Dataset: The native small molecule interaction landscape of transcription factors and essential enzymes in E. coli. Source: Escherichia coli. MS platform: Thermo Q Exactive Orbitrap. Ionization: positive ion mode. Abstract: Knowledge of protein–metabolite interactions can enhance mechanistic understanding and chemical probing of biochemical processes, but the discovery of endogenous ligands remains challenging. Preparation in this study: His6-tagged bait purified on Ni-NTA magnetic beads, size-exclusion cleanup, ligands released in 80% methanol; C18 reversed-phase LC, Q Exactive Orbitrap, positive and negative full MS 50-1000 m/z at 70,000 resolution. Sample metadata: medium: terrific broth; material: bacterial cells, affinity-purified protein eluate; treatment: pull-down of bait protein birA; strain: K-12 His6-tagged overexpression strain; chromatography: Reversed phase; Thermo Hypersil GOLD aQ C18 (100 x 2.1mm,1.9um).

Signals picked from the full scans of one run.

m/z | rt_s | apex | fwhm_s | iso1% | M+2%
1166.609 | 68 | 1.4e5 | 8 | - | -
544.796 | 68 | 1.4e5 | 12 | - | -
542.981 | 68 | 1.3e5 | 21 | - | -
784.815 | 68 | 1.3e5 | 10 | - | -
560.015 | 68 | 1.3e5 | 15 | - | -
606.020 | 68 | 1.1e5 | 6 | - | -
1005.849 | 68 | 1.1e5 | 12 | - | -
186.956 | 68 | 9.4e4 | 7 | - | -
396.848 | 68 | 9.2e4 | 13 | - | -
186.109 | 69 | 4.1e6 | 25 | 9 | -
1410.665 | 69 | 4.1e5 | 9 | - | -
749.961 | 69 | 3.6e5 | 19 | - | -
1078.684 | 69 | 3.3e5 | 9 | - | -
1038.663 | 69 | 3.1e5 | 8 | - | -
1370.646 | 69 | 2.5e5 | 7 | - | -
1392.629 | 69 | 2.0e5 | 8 | - | -
498.992 | 69 | 1.9e5 | 20 | - | -
899.888 | 69 | 1.8e5 | 15 | - | -
744.797 | 69 | 1.7e5 | 7 | - | -
961.888 | 69 | 1.6e5 | 15 | - | -
566.804 | 69 | 1.5e5 | 15 | - | -
584.839 | 69 | 1.4e5 | 11 | - | -
568.841 | 69 | 1.4e5 | 7 | - | -
118.091 | 69 | 1.3e5 | 11 | - | -
678.851 | 69 | 1.3e5 | 9 | - | -
136.112 | 70 | 2.1e6 | 16 | 15 | -
150.127 | 70 | 1.8e6 | 15 | 12 | -
643.997 | 70 | 3.3e5 | 16 | - | -
178.158 | 70 | 2.5e5 | 16 | - | -
199.216 | 70 | 2.3e5 | 26 | - | -
610.768 | 70 | 2.3e5 | 9 | - | -
158.153 | 70 | 2.2e5 | 8 | - | -
888.710 | 70 | 2.1e5 | 8 | - | -
315.905 | 70 | 1.9e5 | 13 | - | -
295.237 | 70 | 1.6e5 | 7 | - | -
1414.608 | 70 | 1.5e5 | 8 | - | -
170.177 | 70 | 1.4e5 | 14 | - | -
668.821 | 70 | 1.1e5 | 14 | - | -
116.143 | 71 | 1.5e6 | 12 | 11 | -
183.185 | 71 | 4.2e5 | 25 | - | -
537.981 | 71 | 1.6e5 | 14 | - | -
604.956 | 71 | 1.5e5 | 14 | - | -
123.091 | 71 | 1.0e5 | 31 | - | -
510.887 | 72 | 1.2e5 | 13 | - | -
250.891 | 73 | 1.9e5 | 13 | - | -
128.993 | 73 | 1.6e5 | 15 | - | -
144.138 | 73 | 1.6e5 | 13 | - | -
220.246 | 73 | 1.5e5 | 18 | - | -
162.906 | 74 | 1.2e5 | 7 | - | -
186.221 | 74 | 1.2e5 | 20 | - | -
859.868 | 74 | 9.6e4 | 13 | - | -
248.911 | 76 | 8.1e4 | 14 | - | -
274.934 | 77 | 5.2e5 | 12 | - | -
330.845 | 77 | 1.6e5 | 32 | - | -
319.189 | 77 | 8.8e4 | 13 | - | -
224.881 | 78 | 2.4e5 | 33 | - | -
290.852 | 78 | 2.2e5 | 25 | - | -
128.915 | 78 | 1.4e5 | 7 | - | -
396.816 | 78 | 9.3e4 | 19 | - | -
108.081 | 80 | 7.3e4 | 17 | - | -
398.037 | 82 | 8.9e4 | 7 | - | -
184.888 | 85 | 2.8e5 | 44 | - | -
265.365 | 85 | 1.2e5 | 15 | - | -
118.088 | 88 | 3.0e5 | 17 | - | -
118.158 | 88 | 1.9e5 | 8 | - | -
235.142 | 88 | 1.7e5 | 17 | - | -
469.147 | 88 | 1.3e5 | 20 | - | -
265.135 | 88 | 1.2e5 | 13 | - | -
1391.373 | 88 | 7.9e4 | 33 | - | -
260.063 | 90 | 1.1e5 | 30 | - | -
160.133 | 90 | 7.6e4 | 26 | - | -
363.183 | 91 | 1.3e5 | 15 | - | -
282.044 | 91 | 1.1e5 | 27 | - | -
238.245 | 91 | 9.8e4 | 22 | - | -
297.212 | 93 | 3.0e5 | 19 | - | -
257.219 | 94 | 7.9e5 | 19 | 15 | -
265.361 | 94 | 1.4e5 | 43 | - | -
302.228 | 95 | 8.5e4 | 40 | - | -
235.331 | 98 | 9.8e4 | 13 | - | -
235.144 | 100 | 8.7e4 | 19 | - | -
235.335 | 101 | 1.1e5 | 22 | - | -
353.206 | 101 | 8.3e4 | 33 | - | -
118.089 | 108 | 2.0e5 | 18 | - | -
118.157 | 108 | 1.6e5 | 8 | - | -
265.135 | 108 | 1.3e5 | 20 | - | -
265.132 | 114 | 1.4e5 | 55 | - | -
220.894 | 115 | 8.3e4 | 32 | - | -
221.891 | 117 | 7.8e4 | 61 | - | -
493.407 | 117 | 7.8e4 | 96 | - | -
265.130 | 122 | 1.2e5 | 9 | - | -
118.157 | 123 | 1.5e5 | 14 | - | -
356.855 | 124 | 8.5e4 | 33 | - | -
154.922 | 125 | 9.2e4 | 49 | - | -
290.883 | 127 | 1.4e5 | 42 | - | -
184.919 | 127 | 1.4e5 | 41 | - | -
250.890 | 129 | 1.7e5 | 38 | - | -
118.088 | 131 | 1.7e5 | 18 | - | -
155.920 | 131 | 8.7e4 | 63 | - | -
144.927 | 132 | 6.9e5 | 42 | - | -
131.154 | 132 | 2.8e5 | 42 | - | -
217.048 | 133 | 1.2e5 | 46 | - | -
235.335 | 138 | 7.4e4 | 15 | - | -
157.988 | 140 | 1.3e5 | 62 | - | -
362.194 | 142 | 1.7e5 | 73 | - | -
118.089 | 143 | 1.8e5 | 13 | - | -
235.143 | 143 | 8.8e4 | 18 | - | -
115.964 | 146 | 1.0e5 | 88 | - | -
216.050 | 147 | 9.5e4 | 53 | - | -
164.127 | 149 | 2.2e5 | 97 | - | -
265.130 | 152 | 1.2e5 | 45 | - | -
261.073 | 154 | 8.1e4 | 54 | - | -
200.980 | 155 | 7.2e4 | 31 | - | -
177.055 | 156 | 2.6e5 | 55 | - | -
304.096 | 156 | 1.5e5 | 60 | - | -
156.990 | 156 | 1.2e5 | 69 | - | -
126.127 | 156 | 1.1e5 | 101 | - | -
279.084 | 156 | 8.6e4 | 64 | - | -
321.167 | 161 | 3.2e5 | 69 | 19 | -
218.082 | 161 | 2.9e5 | 81 | - | -
131.154 | 161 | 2.5e5 | 267 | - | -
235.335 | 161 | 9.0e4 | 41 | - | -
199.073 | 161 | 8.8e4 | 49 | - | -
120.138 | 161 | 8.4e4 | 74 | - | -
302.100 | 163 | 3.4e5 | 78 | 18 | -
116.962 | 165 | 1.1e5 | 53 | - | -
709.150 | 168 | 1.3e5 | 274 | - | -
298.017 | 168 | 7.6e4 | 85 | - | -
323.163 | 169 | 1.3e5 | 55 | - | -
265.137 | 169 | 1.0e5 | 10 | - | -
118.090 | 169 | 1.0e5 | 12 | - | -
156.078 | 170 | 1.1e5 | 95 | - | -
118.157 | 173 | 1.7e5 | 22 | - | -
492.403 | 174 | 1.9e5 | 113 | - | -
235.331 | 176 | 8.4e4 | 38 | - | -
157.988 | 177 | 1.7e5 | 61 | - | -
364.189 | 177 | 7.5e4 | 77 | - | -
293.172 | 178 | 1.3e5 | 49 | - | -
192.052 | 178 | 8.6e4 | 54 | - | -
265.365 | 179 | 1.3e5 | 31 | - | -
118.088 | 186 | 2.1e5 | 27 | - | -
265.134 | 188 | 1.5e5 | 76 | - | -
141.102 | 192 | 1.2e5 | 29 | - | -
350.158 | 192 | 7.5e4 | 22 | - | -
265.130 | 195 | 1.2e5 | 10 | - | -
118.157 | 197 | 2.3e5 | 9 | - | -
265.361 | 197 | 1.6e5 | 13 | - | -
183.185 | 197 | 1.4e5 | 46 | - | -
235.332 | 197 | 1.2e5 | 20 | - | -
258.216 | 199 | 1.3e5 | 28 | - | -
235.141 | 202 | 1.1e5 | 35 | - | -
150.127 | 205 | 2.6e5 | 88 | - | -
372.285 | 208 | 8.2e4 | 17 | - | -
203.242 | 218 | 1.0e5 | 12 | - | -
509.139 | 218 | 7.4e4 | 40 | - | -
235.336 | 219 | 1.0e5 | 26 | - | -
265.248 | 220 | 1.6e8 | 413 | 15 | -
235.142 | 224 | 9.3e4 | 13 | - | -
199.216 | 228 | 4.0e5 | 50 | 19 | -
170.177 | 228 | 2.4e5 | 20 | - | -
118.156 | 229 | 2.1e5 | 14 | - | -
235.141 | 232 | 1.0e5 | 20 | - | -
265.132 | 233 | 1.5e5 | 15 | - | -
531.148 | 234 | 7.1e4 | 91 | - | -
164.127 | 238 | 2.3e5 | 82 | - | -
118.088 | 243 | 2.3e5 | 26 | - | -
128.953 | 246 | 9.6e5 | 60 | - | -
265.360 | 247 | 1.5e5 | 29 | - | -
265.366 | 250 | 1.2e5 | 37 | - | -
235.333 | 251 | 1.3e5 | 24 | - | -
403.176 | 252 | 2.7e5 | 118 | - | -
469.147 | 260 | 1.4e5 | 109 | - | -
203.242 | 260 | 1.1e5 | 26 | - | -
118.155 | 263 | 1.4e5 | 6 | - | -
118.088 | 264 | 2.4e5 | 9 | - | -
265.135 | 264 | 1.4e5 | 20 | - | -
235.142 | 264 | 1.2e5 | 20 | - | -
389.282 | 265 | 1.1e5 | 29 | - | -
363.183 | 269 | 2.8e5 | 82 | - | -
265.136 | 270 | 1.2e5 | 13 | - | -
235.144 | 271 | 7.6e4 | 6 | - | -
164.127 | 273 | 2.4e5 | 183 | - | -
118.088 | 275 | 2.5e5 | 6 | - | -
178.158 | 278 | 1.5e5 | 23 | - | -
118.156 | 280 | 2.5e5 | 22 | - | -
265.362 | 280 | 1.6e5 | 20 | - | -
164.143 | 282 | 1.2e5 | 32 | - | -
369.313 | 283 | 1.5e5 | 9 | - | -
118.088 | 287 | 2.8e5 | 23 | - | -
235.140 | 287 | 1.8e5 | 55 | - | -
235.336 | 287 | 1.2e5 | 28 | - | -
118.090 | 288 | 1.3e5 | 6 | - | -
238.246 | 288 | 7.6e4 | 11 | - | -
480.298 | 291 | 1.1e5 | 78 | - | -
203.243 | 294 | 1.0e5 | 9 | - | -
204.251 | 294 | 7.3e4 | 51 | - | -
265.132 | 297 | 1.5e5 | 101 | - | -
118.157 | 301 | 2.7e5 | 18 | - | -
268.256 | 307 | 2.2e5 | 256 | - | -
203.247 | 308 | 3.4e5 | 257 | - | -
265.135 | 310 | 1.3e5 | 27 | - | -
